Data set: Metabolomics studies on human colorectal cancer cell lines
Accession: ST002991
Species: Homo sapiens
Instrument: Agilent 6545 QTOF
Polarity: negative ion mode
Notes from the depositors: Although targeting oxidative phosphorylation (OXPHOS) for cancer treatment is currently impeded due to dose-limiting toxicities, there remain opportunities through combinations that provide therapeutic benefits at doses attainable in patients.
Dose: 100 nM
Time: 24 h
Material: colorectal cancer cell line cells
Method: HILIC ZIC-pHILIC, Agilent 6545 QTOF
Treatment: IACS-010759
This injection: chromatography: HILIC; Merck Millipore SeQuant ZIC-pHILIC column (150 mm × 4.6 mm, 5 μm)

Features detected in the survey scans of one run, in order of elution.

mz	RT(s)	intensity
352.097	1062	2.9e3
156.960	1062	2.5e3
129.019	1063	5.8e3
73.030	1063	3.4e3
417.094	1063	3.4e3
154.078	1063	2.2e3
310.876	1063	2.2e3
147.044	1064	1.0e4
214.048	1064	9.6e3
103.040	1064	2.1e3
214.066	1065	5.1e3
99.021	1066	2.6e3
129.033	1066	3.2e3
100.998	1066	2.2e3
99.009	1068	3.2e3
234.941	1068	2.2e3
331.000	1070	2.5e3
144.975	1072	5.4e3
120.053	1072	4.2e3
352.097	1072	2.4e3
258.940	1072	3.4e3
156.960	1073	2.1e3
930.686	1074	2.3e3
294.923	1074	7.2e3
456.836	1074	2.2e3
306.097	1075	2.9e3
228.949	1076	6.4e3
546.823	1077	3.5e3
77.981	1077	2.5e3
96.990	1078	4.7e3
188.035	1078	4.0e3
350.869	1078	2.3e3
188.956	1079	8.3e3
506.830	1080	5.1e3
74.036	1080	3.4e3
82.976	1080	2.5e3
214.914	1080	2.2e3
74.025	1080	6.8e3
292.911	1080	2.1e3
189.012	1082	3.4e3
188.017	1082	3.5e3
334.916	1083	6.0e3
105.039	1083	3.1e3
440.860	1085	6.9e3
234.923	1085	3.3e3
231.059	1085	2.7e3
440.883	1086	3.6e3
824.722	1087	3.2e3
189.031	1088	2.7e3
612.795	1089	3.4e3
156.946	1090	4.2e3
162.975	1090	2.1e3
294.923	1092	6.3e3
257.923	1092	2.3e3
1005.009	1093	2.8e3
352.098	1093	2.4e3
560.899	1097	4.0e3
100.986	1097	3.8e3
145.014	1099	1.0e4
156.948	1100	4.3e3
162.960	1100	3.7e3
337.926	1100	3.0e3
101.036	1101	8.1e3
337.904	1101	6.6e3
231.004	1103	3.1e3
145.029	1103	5.6e3
352.861	1103	2.5e3
238.979	1105	3.5e3
103.004	1105	2.6e3
417.095	1106	3.2e3
190.032	1106	2.2e3
444.996	1107	2.1e3
426.021	1108	2.2e3
220.936	1109	2.1e3
549.951	1110	6.5e3
134.062	1110	4.0e3
156.944	1111	4.1e3
571.932	1112	3.7e3
168.991	1113	5.3e3
1047.904	1113	2.9e3
593.914	1113	2.7e3
333.079	1114	4.1e3
169.007	1114	2.9e3
333.058	1114	7.6e3
87.020	1119	3.2e3
72.994	1120	5.0e3
331.000	1120	2.4e3
72.018	1121	3.0e3
417.095	1122	2.9e3
90.027	1123	3.2e3
237.006	1124	4.5e3
235.991	1124	2.6e3
236.987	1124	8.4e3
1054.013	1124	7.6e3
87.009	1124	5.1e3
135.033	1126	8.1e3
117.008	1126	2.9e3
560.898	1126	4.2e3
163.025	1126	3.6e3
155.011	1126	3.3e3
131.007	1126	2.6e3
163.041	1126	2.3e3
247.450	1126	2.2e3
154.995	1127	7.2e3
603.986	1127	2.3e3
314.964	1127	2.3e3
440.861	1128	3.7e3
156.947	1131	4.1e3
174.971	1133	3.9e3
193.035	1133	2.7e3
155.013	1133	2.2e3
247.449	1135	2.1e3
234.923	1135	4.0e3
609.010	1135	2.5e3
565.047	1136	9.4e3
241.011	1136	2.2e3
156.945	1137	5.3e3
587.029	1137	3.0e3
258.940	1140	4.2e3
435.080	1141	2.4e3
417.095	1141	3.8e3
400.890	1141	3.1e3
194.939	1141	2.7e3
234.927	1142	4.9e3
257.930	1144	2.5e3
255.232	1144	2.3e3
331.000	1145	2.4e3
444.994	1145	2.3e3
233.942	1146	4.1e3
494.993	1146	2.2e3
156.959	1147	4.7e3
189.049	1147	3.3e3
370.868	1147	2.5e3
100.999	1148	2.2e3
156.947	1149	7.7e3
394.997	1149	2.9e3
416.841	1149	2.7e3
196.903	1150	2.6e3
231.004	1150	2.3e3
238.997	1150	2.2e3
310.923	1151	2.5e3
560.899	1153	3.6e3
435.083	1153	3.0e3
281.002	1153	2.3e3
223.170	1153	2.1e3
352.097	1154	3.5e3
440.131	1156	2.5e3
199.954	1156	2.5e3
425.080	1156	2.8e3
155.962	1157	5.8e3
292.911	1158	5.2e3
233.942	1158	4.2e3
242.961	1158	4.2e3
137.936	1158	3.1e3
456.833	1158	2.4e3
353.079	1158	2.1e3
350.869	1158	3.2e3
258.940	1160	5.1e3
293.175	1160	2.2e3
96.990	1161	5.2e3
416.088	1161	2.6e3
156.947	1162	7.9e3
417.095	1162	4.7e3
188.997	1162	2.1e3
234.004	1163	4.8e3
156.960	1163	4.3e3
100.934	1163	3.3e3
234.023	1163	2.8e3
350.869	1164	3.2e3
214.914	1164	2.8e3
173.974	1165	8.5e3
293.891	1165	2.8e3
313.930	1166	4.9e3
233.924	1166	7.9e3
234.923	1166	6.0e3
194.906	1166	3.3e3
175.036	1166	2.3e3
234.941	1167	4.4e3
78.977	1167	4.0e3
310.901	1168	6.6e3
391.906	1168	2.6e3
350.891	1168	2.3e3
313.951	1168	2.3e3
302.927	1168	2.2e3
417.096	1169	5.3e3
244.924	1169	2.2e3
238.979	1170	5.1e3
132.044	1170	2.5e3
352.097	1170	4.0e3
418.075	1170	3.0e3
234.925	1171	5.8e3
337.925	1171	2.7e3
373.097	1171	2.2e3
132.030	1172	4.5e3
130.993	1172	3.7e3
137.987	1173	2.3e3
156.959	1174	4.2e3
138.955	1174	2.3e3
190.014	1174	5.0e3
432.815	1174	2.3e3
310.876	1175	4.8e3
214.914	1175	2.9e3
141.019	1175	2.7e3
239.158	1175	2.5e3
242.051	1176	2.2e3
61.989	1177	1.0e4
181.061	1177	6.0e3
239.022	1177	5.3e3
125.038	1177	2.1e3
359.118	1178	7.5e3
61.999	1178	5.4e3
201.038	1178	3.6e3
190.031	1178	2.7e3
494.994	1178	2.1e3
85.030	1178	2.1e3
221.012	1179	5.5e3
221.030	1179	2.7e3
306.097	1179	2.2e3
87.021	1179	5.3e3
612.145	1179	2.3e3
161.061	1180	8.9e3
125.024	1180	4.3e3
241.964	1180	2.4e3
117.020	1181	3.5e3
239.041	1181	2.5e3
611.143	1181	7.3e3
244.905	1181	5.0e3
205.069	1181	2.5e3
201.055	1181	2.1e3
611.170	1182	4.4e3
146.025	1182	3.9e3
146.040	1182	2.6e3
223.046	1182	2.2e3
234.924	1183	5.8e3
99.009	1183	4.5e3
99.021	1183	2.3e3
120.053	1183	4.4e3
359.140	1183	3.4e3
305.068	1183	2.6e3
87.009	1184	9.2e3
205.053	1185	4.7e3
156.959	1185	4.1e3
366.843	1185	3.0e3
181.076	1185	2.8e3
281.002	1185	2.3e3
444.995	1187	2.3e3
139.015	1187	2.3e3
204.913	1187	8.4e3
326.851	1187	4.9e3
233.020	1187	2.4e3
78.977	1189	2.8e3
138.956	1189	3.6e3
432.813	1190	2.1e3
326.872	1190	2.1e3
417.095	1191	4.5e3
603.984	1191	2.4e3
204.930	1193	3.9e3
260.879	1194	4.9e3
154.077	1194	4.8e3
138.942	1195	8.0e3
154.062	1198	1.0e4
448.787	1198	2.4e3
394.998	1198	2.3e3
382.818	1199	3.1e3
163.988	1199	2.3e3
260.900	1200	2.3e3
257.923	1200	2.1e3
482.985	1202	3.2e3
464.762	1202	2.5e3
133.029	1202	2.4e3
482.960	1203	6.5e3
342.824	1204	5.4e3
96.990	1204	4.3e3
197.975	1204	2.1e3
342.846	1205	2.7e3
276.873	1206	2.8e3
174.971	1206	2.6e3
241.964	1207	2.3e3
222.885	1208	2.2e3
120.053	1210	4.3e3
560.899	1210	3.2e3
220.905	1211	4.9e3
398.791	1211	4.0e3
394.998	1212	2.4e3
156.960	1212	2.3e3
199.954	1213	2.3e3
78.977	1214	2.5e3
242.980	1214	2.2e3
220.887	1214	9.9e3
338.988	1214	8.9e3
292.831	1215	3.8e3
398.814	1215	2.2e3
111.002	1216	2.1e3
138.956	1216	4.2e3
71.014	1218	7.4e3
257.928	1218	2.6e3
360.796	1219	2.5e3
339.010	1220	4.6e3
71.025	1220	3.5e3
170.970	1220	2.1e3
337.926	1221	2.5e3
352.097	1222	2.2e3
257.923	1226	2.2e3
220.905	1228	5.3e3
374.795	1231	2.5e3
414.789	1231	2.4e3
498.708	1232	2.2e3
236.879	1233	6.2e3
292.846	1233	2.8e3
336.816	1233	3.1e3
276.873	1234	3.8e3
603.986	1234	2.1e3
238.859	1235	3.3e3
374.795	1237	2.7e3
236.877	1238	7.0e3
331.000	1238	2.1e3
480.736	1239	3.6e3
116.973	1239	6.8e3
78.978	1239	2.9e3
231.004	1239	2.5e3
111.007	1240	2.6e3
162.949	1241	2.7e3
174.971	1241	2.2e3
292.846	1242	3.2e3
72.970	1244	6.5e3
191.037	1244	5.7e3
292.827	1244	5.5e3
414.765	1244	4.5e3
512.683	1244	2.1e3
236.879	1245	6.7e3
458.754	1245	2.5e3
276.853	1246	7.1e3
560.900	1246	2.4e3
376.770	1246	2.3e3
154.915	1247	9.1e3
374.795	1248	2.8e3
111.008	1248	2.6e3
238.878	1250	2.1e3
496.710	1251	4.0e3
430.739	1251	2.7e3
174.956	1252	3.1e3
414.791	1252	2.2e3
257.925	1252	2.2e3
96.960	1253	7.0e3
374.773	1253	5.3e3
358.821	1253	3.6e3
255.232	1254	2.7e3
174.959	1254	2.2e3
422.087	1258	2.3e3
242.979	1259	2.2e3
238.861	1260	3.3e3
352.098	1261	2.3e3
496.713	1264	3.0e3
417.094	1266	2.3e3
358.798	1266	7.1e3
292.847	1266	2.5e3
360.797	1269	2.4e3
241.965	1270	2.2e3
258.940	1272	3.6e3
336.818	1273	2.6e3
276.875	1273	3.2e3
72.981	1275	3.1e3
560.900	1277	3.2e3
281.003	1281	2.5e3
120.053	1282	5.0e3
342.846	1284	2.3e3
156.945	1285	3.5e3
111.001	1286	2.4e3
144.975	1291	4.0e3
292.827	1291	2.1e3
174.971	1294	3.3e3
100.986	1296	3.3e3
380.976	1296	2.9e3
417.095	1297	4.2e3
560.900	1297	2.8e3
120.053	1299	4.7e3
255.233	1300	2.3e3
188.998	1302	3.6e3
382.818	1302	2.6e3
337.926	1303	2.6e3
144.991	1304	3.2e3
156.947	1305	6.0e3
494.969	1306	3.8e3
120.053	1308	5.0e3
603.988	1308	2.3e3
132.937	1308	2.1e3
579.026	1309	5.5e3
579.053	1309	3.4e3
163.988	1310	2.6e3
139.014	1310	2.5e3
394.998	1310	2.4e3
199.954	1311	2.1e3
204.913	1313	6.0e3
257.924	1314	2.8e3
344.979	1315	3.3e3
188.981	1316	6.8e3
326.851	1316	3.4e3
194.936	1316	2.2e3
78.977	1317	3.3e3
189.031	1317	2.4e3
